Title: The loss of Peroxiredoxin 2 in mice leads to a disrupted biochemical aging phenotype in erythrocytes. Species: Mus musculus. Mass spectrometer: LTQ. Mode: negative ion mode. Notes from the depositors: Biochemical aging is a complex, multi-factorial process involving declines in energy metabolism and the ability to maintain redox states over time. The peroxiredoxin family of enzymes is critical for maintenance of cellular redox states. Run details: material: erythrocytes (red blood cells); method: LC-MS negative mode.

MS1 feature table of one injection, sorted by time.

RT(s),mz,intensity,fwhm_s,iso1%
379,312.4,4.7e3,10,-
379,400.9,3.1e3,7,-
379,471.7,2.3e3,4,-
379,586.5,1.2e3,4,-
379,375.7,1.2e3,3,-
379,484.7,1.2e3,7,-
379,414.6,1.1e3,4,-
379,370.7,2.0e3,4,-
379,462.7,1.9e3,3,-
379,267.1,1.8e3,3,-
379,455.8,1.6e3,2,-
379,617.4,1.4e3,3,-
379,532.0,1.3e3,3,-
379,524.2,2.7e3,5,-
379,476.5,1.7e3,6,-
379,488.5,1.6e3,7,-
379,310.5,1.6e3,3,-
379,429.0,1.5e3,3,-
379,454.6,1.5e3,2,-
379,444.9,1.4e3,5,-
379,384.6,1.3e3,3,-
379,496.4,1.2e3,2,-
380,147.1,5.8e3,14,-
380,440.5,4.3e3,7,-
380,298.4,2.6e3,9,-
380,378.2,2.3e3,4,-
380,491.4,1.9e3,4,-
380,373.5,1.8e3,9,-
380,303.6,1.7e3,6,-
380,498.7,1.6e3,6,-
380,448.9,1.6e3,4,-
380,340.7,1.2e3,5,-
380,489.6,1.1e3,7,-
380,137.1,1.4e4,66,-
380,250.7,8.7e3,5,-
380,136.2,8.6e3,10,-
380,334.6,5.9e3,9,-
380,418.4,5.2e3,7,-
380,233.1,4.4e3,7,-
380,244.1,3.3e3,17,-
380,246.4,3.2e3,4,-
380,272.4,2.6e3,3,-
380,234.1,2.5e3,2,-
380,575.4,2.0e3,4,-
380,535.5,1.9e3,2,-
380,438.8,1.7e3,5,-
380,501.1,1.7e3,3,-
380,499.6,1.4e3,2,-
380,361.2,1.3e3,2,-
380,473.9,1.3e3,5,-
380,446.9,1.2e3,4,-
380,520.0,1.1e3,5,-
380,352.5,1.1e3,4,-
380,306.5,1.0e3,7,-
381,102.2,8.7e3,40,-
381,460.9,2.1e3,5,-
381,265.1,1.8e3,10,-
381,493.5,1.6e3,6,-
381,335.9,1.2e3,2,-
381,661.3,1.1e3,3,-
381,365.3,3.0e3,5,-
381,367.5,2.9e3,3,-
381,379.7,2.5e3,4,-
381,216.2,2.1e3,6,-
381,443.6,1.9e3,4,-
381,344.6,1.8e3,2,-
381,389.0,1.6e3,7,-
381,853.0,1.4e3,3,-
381,377.7,1.4e3,4,-
381,394.2,1.3e3,2,-
381,546.5,1.3e3,5,-
382,146.1,8.1e3,27,-
382,251.5,6.5e3,10,-
382,356.6,5.8e3,7,-
382,502.1,2.1e3,5,-
382,376.4,2.1e3,5,-
382,309.3,2.1e3,6,-
382,670.9,2.1e3,4,39
382,402.7,1.7e3,3,-
382,754.5,1.6e3,2,-
382,516.6,1.3e3,3,-
382,423.4,1.3e3,7,-
382,411.4,1.1e3,3,-
382,371.8,1.1e3,7,-
382,676.5,9.8e2,3,-
382,252.5,1.3e4,15,-
382,273.1,2.9e3,3,-
382,266.4,2.3e3,4,-
382,544.5,1.2e3,5,-
382,375.3,1.0e3,2,-
382,846.5,1.0e3,3,-
382,323.4,1.0e3,6,-
382,606.4,9.9e2,5,-
382,258.9,9.4e3,12,28
382,320.6,7.3e3,6,-
382,315.7,4.5e3,11,-
382,335.4,1.9e3,2,-
382,323.0,1.7e3,4,-
382,452.5,1.3e3,3,-
382,604.6,1.3e3,2,-
